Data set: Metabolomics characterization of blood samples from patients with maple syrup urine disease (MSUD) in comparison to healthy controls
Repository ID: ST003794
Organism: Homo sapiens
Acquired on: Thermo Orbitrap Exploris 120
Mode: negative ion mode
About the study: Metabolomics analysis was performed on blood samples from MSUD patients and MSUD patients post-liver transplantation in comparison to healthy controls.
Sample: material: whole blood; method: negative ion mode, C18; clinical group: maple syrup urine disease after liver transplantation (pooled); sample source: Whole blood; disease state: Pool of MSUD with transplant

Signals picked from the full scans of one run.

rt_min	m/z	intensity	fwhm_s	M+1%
2.84	283.2748	5.2e5	3	-
2.84	853.5792	1.4e5	6	-
2.84	134.0346	1.2e5	21	-
2.84	550.4559	8.3e4	14	-
2.84	770.5692	8.1e4	15	-
2.84	491.3202	7.3e4	4	-
2.84	143.0212	5.8e4	5	-
2.84	406.3080	5.0e5	78	-
2.84	797.5168	3.1e5	10	-
2.84	79.6141	1.5e5	11	-
2.84	119.0350	1.3e5	78	-
2.84	817.5414	1.0e5	15	-
2.84	918.6064	6.9e4	8	-
2.84	79.7256	5.9e4	9	-
2.84	714.4716	5.7e4	4	-
2.85	867.5951	5.5e5	10	-
2.85	785.5162	7.1e4	7	-
2.85	303.2331	6.8e4	18	-
2.85	495.3693	6.2e4	2	-
2.85	174.9547	4.9e4	2	-
2.85	78.9189	6.9e5	1	-
2.85	224.0280	6.4e4	5	-
2.85	610.4088	6.0e4	4	-
2.85	771.5745	5.8e4	4	-
2.86	491.3595	3.1e5	59	-
2.86	852.5760	2.1e5	9	-
2.86	314.0775	1.4e5	7	-
2.86	911.5659	7.7e4	8	-
2.86	461.3332	5.8e4	4	-
2.86	573.4523	5.7e4	2	-
2.86	325.3112	1.8e5	9	29
2.86	315.0754	1.1e5	8	-
2.86	241.0565	9.0e4	11	-
2.86	443.2476	6.9e4	3	-
2.86	361.2576	6.0e4	6	-
2.86	173.0456	5.8e4	11	-
2.86	800.5092	5.0e4	2	-
2.86	796.5137	5.3e5	15	-
2.86	411.3844	4.8e5	4	32
2.86	718.5303	4.0e5	11	-
2.86	860.5649	7.5e4	14	-
2.86	204.0855	6.1e4	20	-
2.86	731.5060	4.9e4	3	-
2.87	223.0284	3.9e5	9	-
2.87	790.5381	2.3e5	11	-
2.87	843.5537	2.2e5	8	40
2.87	744.4826	1.6e5	6	-
2.87	922.5794	1.5e5	8	69
2.87	819.5225	1.2e5	6	-
2.87	98.3951	1.1e5	8	-
2.87	149.0096	1.0e5	7	-
2.87	579.4998	8.7e4	5	-
2.87	852.6118	7.9e4	12	-
2.87	690.6044	6.9e4	4	-
2.87	98.5065	5.2e4	8	-
2.87	519.3481	6.1e5	7	39
2.87	93.3979	2.8e5	7	-
2.87	240.0593	1.7e5	8	-
2.87	93.5094	1.2e5	7	-
2.87	917.5397	9.3e4	12	-
2.87	130.0874	7.5e4	10	-
2.87	119.0238	6.9e4	2	-
2.87	225.0252	5.3e4	2	-
2.87	792.5515	5.2e4	4	-
2.88	415.3219	2.4e5	5	45
2.88	509.3306	8.4e4	4	-
2.88	892.6084	5.3e4	3	-
2.88	297.0473	1.3e5	8	-
2.88	162.0296	5.6e4	8	-
2.89	557.4576	3.5e5	13	39
2.89	697.4813	1.9e5	16	-
2.89	561.3799	1.9e5	4	41
2.89	505.3328	1.3e5	9	-
2.89	908.5633	7.2e4	6	-
2.89	752.4870	6.4e4	12	-
2.89	171.0298	6.4e4	6	-
2.89	731.4872	1.3e5	8	-
2.89	773.5816	5.6e4	8	-
2.90	105.0172	6.3e5	6	-
2.90	387.3270	8.5e4	3	-
2.90	816.5034	7.2e4	6	82
2.90	255.2240	6.9e4	2	-
2.90	507.3812	6.9e4	11	-
2.90	735.5660	6.0e4	7	-
2.90	91.0220	1.5e5	8	-
2.90	791.5422	1.3e5	10	48
2.90	166.0404	9.6e4	8	-
2.91	463.3282	5.8e5	66	-
2.91	842.5548	3.1e5	9	-
2.91	423.3846	1.3e5	4	-
2.91	775.5496	5.2e4	5	-
2.91	82.5048	5.2e4	14	-
2.91	283.2561	2.3e5	2	-
2.91	687.4610	1.1e5	3	-
2.91	732.4901	7.4e4	8	-
2.91	118.0365	5.3e4	7	-
2.91	506.3362	5.0e4	4	-
2.91	381.3738	1.5e5	6	-
2.91	240.0631	5.7e4	7	-
2.92	773.5335	3.9e5	9	-
2.92	869.5375	7.1e4	10	-
2.92	235.9793	7.1e4	11	-
2.92	116.0717	5.9e4	7	-
2.92	255.2295	1.2e5	2	-
2.92	786.5290	6.1e4	2	-
2.93	534.3567	1.1e5	5	-
2.93	312.8230	7.1e4	7	-
2.93	920.6315	7.0e4	8	-
2.93	461.3337	6.8e4	42	-
2.93	82.9463	5.0e4	6	-
2.94	772.5297	6.7e5	9	-
2.94	840.5060	1.4e5	7	41
2.94	84.9475	2.2e5	8	-
2.94	595.5421	1.8e5	8	-
2.94	680.4508	1.7e5	4	42
2.94	749.5721	1.1e5	6	-
2.94	476.3465	9.9e4	6	-
2.94	196.0252	6.6e4	5	-
2.94	323.2956	6.4e4	10	-
2.95	747.5172	6.1e5	8	-
2.95	820.5113	1.8e5	10	45
2.95	85.0590	9.0e4	8	-
2.95	723.5172	6.4e4	5	-
2.95	755.5821	5.5e4	11	-
2.95	495.3695	5.3e4	2	-
2.95	690.6047	6.0e4	2	-
2.95	829.5706	5.9e4	7	-
2.95	461.3271	5.4e4	3	-
2.95	827.5212	5.4e4	3	-
2.96	475.3430	2.6e5	7	-
2.96	134.8946	6.0e5	4	-
2.96	551.4684	2.1e5	8	52
2.96	748.5185	1.8e5	7	-
2.96	849.6313	9.1e4	35	-
2.96	407.3098	8.8e4	61	-
2.96	776.5615	3.8e5	13	52
2.96	82.0569	3.2e5	8	-
2.96	867.6598	7.8e4	15	-
2.96	596.5456	7.1e4	9	-
2.96	598.5166	6.5e4	11	-
2.96	87.6166	6.5e4	11	-
2.97	90.0593	4.2e5	1	-
2.97	741.5171	1.6e5	6	-
2.97	733.5501	1.4e5	8	50
2.97	82.1684	1.2e5	8	-
2.97	492.3623	9.2e4	17	-
2.97	846.5265	9.1e4	7	-
2.97	753.5663	6.9e4	9	-
2.97	93.0615	5.7e4	7	-
2.97	784.4764	5.5e4	1	-
2.97	255.2419	5.4e4	2	-
2.97	146.9660	1.7e5	12	-
2.97	92.9500	1.4e5	7	-
2.97	767.5343	1.2e5	7	-
2.97	805.6229	5.3e4	13	-
2.97	522.3225	5.3e4	6	-
2.98	762.5290	1.2e5	7	-
2.98	868.5346	1.1e5	11	-
2.98	746.5610	8.0e4	17	-
2.98	658.4904	6.7e4	5	-
2.98	524.2995	5.0e4	5	-
2.99	311.9816	6.0e4	8	-
2.99	317.2506	5.7e4	9	-
2.99	581.5267	5.6e4	8	-
2.99	847.5294	5.3e4	6	-
2.99	90.1708	3.9e5	2	-
2.99	926.4698	1.2e5	9	-
2.99	515.3896	8.7e4	6	-
2.99	119.0237	5.9e4	9	-
3.00	843.5223	3.3e5	14	-
3.00	839.5538	1.2e5	7	-
3.00	822.6138	1.2e5	9	49
3.00	858.5257	7.7e4	4	-
3.00	523.4370	6.5e4	6	-
3.00	112.0516	6.3e4	10	-
3.00	744.5559	4.7e5	16	58
3.00	121.0295	9.2e4	45	-
3.00	856.6066	9.0e4	13	-
3.00	152.9863	7.7e4	16	-
3.00	806.5553	6.5e4	4	-
3.00	849.4880	6.1e4	6	-
3.00	681.4867	5.5e4	4	-
3.00	143.0714	5.0e4	2	-
3.00	161.9136	1.6e5	8	-
3.00	552.3521	1.0e5	4	-
3.00	293.1756	1.0e5	42	-
3.00	204.9424	9.0e4	7	-
3.00	801.5040	8.7e4	7	-
3.00	200.8589	6.4e4	3	-
3.00	838.4331	5.6e4	7	-
3.00	277.1809	5.3e4	8	-
3.01	722.6306	1.4e5	9	-
3.01	578.4873	1.4e5	11	-
3.01	640.4796	1.1e5	6	-
3.01	620.4529	8.5e4	6	-
3.01	685.4450	7.8e4	8	-
3.01	508.3496	7.0e4	21	-
3.01	163.0374	5.0e4	7	-
3.01	841.5415	5.0e4	2	-
3.01	871.6265	2.9e5	10	-
3.01	848.4853	1.2e5	7	-
3.01	614.4638	5.6e4	6	-
3.02	854.4977	4.8e5	4	60
3.02	844.5315	1.5e5	10	53
3.02	479.3743	1.1e5	5	-
3.02	927.4706	1.1e5	6	70
3.02	311.2229	8.7e4	11	-
3.02	910.4542	1.1e5	5	-
3.02	507.3713	9.3e4	28	-
3.02	814.5426	8.0e4	6	-
3.02	851.5265	6.3e4	4	-
3.02	171.1391	5.2e4	8	-
3.03	833.5144	3.0e5	7	-
3.03	723.6338	7.3e4	10	-
3.03	683.1010	6.6e4	15	-
3.03	173.1183	6.5e4	41	-
3.03	479.3202	2.0e5	4	-
3.03	265.1480	1.4e5	10	-
3.03	135.8948	1.3e5	6	-
3.03	425.4002	7.9e4	6	-
3.03	618.4590	6.5e4	7	-
3.03	115.0401	6.4e4	7	-
3.03	199.1704	6.0e4	11	-
3.03	131.9475	5.2e4	2	-
3.04	577.4841	3.3e5	13	-
3.04	820.6413	1.9e5	44	-
3.04	878.6034	1.3e5	9	28
3.04	725.6051	8.1e4	7	-
3.04	857.5747	7.8e4	2	-
3.04	821.5660	5.8e4	1	-
3.04	531.4421	5.0e4	3	-
3.04	80.9168	6.8e5	2	-
3.04	90.1708	5.6e5	6	-
3.04	133.9917	2.2e5	42	-
3.04	550.3365	1.3e5	4	-
3.04	850.5233	9.2e4	5	-
3.04	845.6739	6.7e4	16	-
3.04	459.3483	6.3e4	2	-
3.04	621.4570	5.9e4	4	-
3.04	857.6103	5.8e4	9	-
3.04	846.5265	5.5e4	4	-
3.04	641.4826	5.4e4	5	-
3.05	858.5868	1.3e5	8	57
3.05	90.2823	1.0e5	7	-
3.05	202.6342	7.8e4	8	-
3.05	480.3236	7.8e4	4	-
3.05	911.4567	7.4e4	5	-
3.05	82.0285	6.3e4	85	-
3.05	543.4421	5.9e4	2	-
3.05	353.2156	5.8e4	4	-
3.05	813.5383	6.8e5	8	-
3.05	832.5113	5.6e5	7	-
3.05	870.6230	5.1e5	9	-
3.05	326.1878	4.5e5	15	-
3.05	503.3549	2.9e5	4	35
3.05	506.3289	1.7e5	3	-
3.05	818.5547	1.5e5	5	-
3.05	862.5813	1.5e5	8	57
3.05	327.1804	1.2e5	12	-
3.05	872.6296	1.2e5	8	-
3.05	417.2108	8.1e4	13	-
3.05	502.3589	7.7e4	3	-
3.05	811.5823	7.6e4	4	-
3.05	99.9258	5.0e4	6	-
3.05	298.1564	1.8e5	13	-
3.05	815.6281	1.7e5	11	-
3.05	870.5505	1.6e5	10	-
3.05	499.2523	1.3e5	3	-
3.05	555.4631	1.1e5	10	-
3.05	83.5057	6.2e4	11	-
3.05	763.5328	5.4e4	10	-
3.06	819.6384	3.0e5	46	-
3.06	397.3324	1.5e5	4	29
3.06	489.3391	1.0e5	4	-
3.06	255.2242	7.1e4	14	-
3.06	712.5005	7.0e4	5	-
3.06	784.5129	6.4e4	7	-
3.06	102.9379	5.0e4	2	-
3.06	477.3587	1.8e5	5	39
3.06	83.3943	1.6e5	11	-
3.06	856.5708	1.4e5	11	-
3.06	855.6591	1.1e5	15	-
3.06	299.1491	6.8e4	11	-
3.06	901.5451	6.3e4	7	-
3.06	313.1753	5.0e4	3	-
3.06	327.1911	4.9e4	4	-
3.07	776.5423	1.1e5	9	-
3.07	871.5535	7.5e4	12	-
3.07	901.5984	6.9e4	7	-
3.07	132.9002	6.6e4	7	-
3.07	841.6444	6.0e4	16	-
3.07	556.4666	5.8e4	5	-
3.07	830.5555	6.1e5	11	-
3.07	136.8917	2.7e5	10	-
3.07	709.5263	1.3e5	5	44
3.07	720.6150	7.3e4	11	-
3.07	678.6041	4.9e4	4	-
3.08	791.5639	4.9e5	8	-
3.08	730.5034	2.5e5	7	-
3.08	765.5483	1.4e5	6	-
3.08	902.6682	1.0e5	6	-
3.08	823.5329	6.0e4	7	-
3.08	213.1496	5.0e4	1	-
3.08	686.4851	5.7e4	4	-
3.08	204.0855	5.6e4	2	-
3.08	860.5653	5.3e4	8	-
3.09	90.7312	3.5e5	1	-
3.09	756.5191	2.4e5	8	52
3.09	173.0819	8.1e4	6	-
3.09	804.5397	5.4e4	7	-
3.09	127.0013	5.8e5	2	-
3.09	764.5448	3.1e5	7	-
3.09	752.4876	1.1e5	6	-
3.09	625.5052	5.8e4	9	-
3.09	866.5183	5.3e4	4	-
3.09	779.5063	5.1e4	4	-
3.09	754.5030	4.2e5	11	-
3.09	535.3607	7.5e4	10	-
3.09	777.5465	7.1e4	4	-
3.09	758.4980	6.6e4	6	73
3.09	116.0717	5.8e4	2	-
3.09	531.4422	5.3e4	3	-
3.10	506.3783	3.8e5	54	18
3.10	536.3570	1.2e5	3	-
3.10	577.4147	7.0e4	35	-
3.10	425.3637	4.9e4	4	-
3.10	901.6651	1.7e5	7	-
3.10	699.4783	5.0e4	10	-
3.11	337.3114	4.6e5	4	23
3.11	90.8427	3.3e5	2	-
3.11	781.5227	1.4e5	9	-
3.11	683.5103	9.8e4	9	-
3.11	762.5076	7.1e4	13	-
3.11	934.7281	7.0e4	19	-
3.11	163.0374	5.3e4	2	-
3.11	226.1278	5.3e4	8	-
3.11	464.3312	1.9e5	53	-
3.11	852.5391	1.1e5	4	-
3.11	758.5787	5.1e4	2	-
3.11	753.4906	5.0e4	4	-
3.12	826.5238	3.2e5	6	-
3.12	109.0156	7.5e4	20	-
3.12	795.5355	5.3e4	10	-
3.12	677.5363	3.2e5	11	39
3.12	778.5035	1.1e5	9	-
3.12	488.3795	7.6e4	11	-
3.13	824.5446	6.4e5	8	52
3.13	774.5272	2.3e5	10	-
3.13	731.5062	1.3e5	6	-
3.13	850.6328	4.9e4	3	-
3.13	824.5084	2.9e5	4	47
3.13	780.5186	2.6e5	11	-
3.13	874.5812	2.5e5	8	47
3.13	827.5278	1.9e5	5	-
3.14	888.5067	1.0e5	8	47
3.14	817.5291	6.5e4	2	-
3.14	481.4264	5.9e4	4	-
3.14	861.5495	4.9e5	8	55
3.14	489.3755	2.5e5	10	35
3.14	128.0353	1.5e5	36	-
3.14	461.3637	1.4e5	7	-
3.14	794.5330	1.3e5	6	-
3.14	165.0193	9.5e4	17	-
3.14	753.5530	9.3e4	5	-
3.14	801.5477	9.0e4	17	-
3.14	689.4765	7.9e4	8	-
3.14	856.6626	7.5e4	16	-
3.14	915.5557	5.1e4	8	-
3.14	363.3268	1.2e5	4	-
3.14	112.0516	6.1e4	34	-
3.15	90.8427	6.4e5	8	-
3.15	891.6788	1.4e5	41	-
3.15	683.1013	6.7e4	30	-
3.15	571.4368	5.5e4	2	-
3.15	688.4923	2.8e5	10	-
3.15	89.1739	1.8e5	8	-
3.15	775.5303	1.7e5	8	-
3.15	90.9542	1.2e5	9	-
3.15	742.5025	1.1e5	7	-
3.15	493.3361	1.1e5	5	46
3.15	562.3879	9.5e4	5	-
3.15	204.1459	8.6e4	8	-
3.15	89.2854	7.5e4	8	-
3.15	807.5375	5.2e4	9	-
3.16	830.4983	3.9e5	4	48
3.16	187.0976	2.3e5	6	-
3.16	755.5064	1.9e5	12	-
3.16	800.5424	1.7e5	15	-
3.16	820.5872	1.2e5	7	-
3.16	772.5120	9.6e4	5	-
3.16	145.0268	8.6e4	63	-
3.16	821.6417	8.4e4	24	-
3.16	283.2740	5.6e4	2	-
3.16	311.9815	5.3e4	10	-
3.16	127.0013	6.6e5	4	-
3.16	819.5506	5.2e5	12	-
3.16	66.0098	2.2e5	208	-
3.16	147.9588	2.0e5	151	-
3.16	559.4733	1.6e5	8	-
3.16	850.5974	9.5e4	9	85
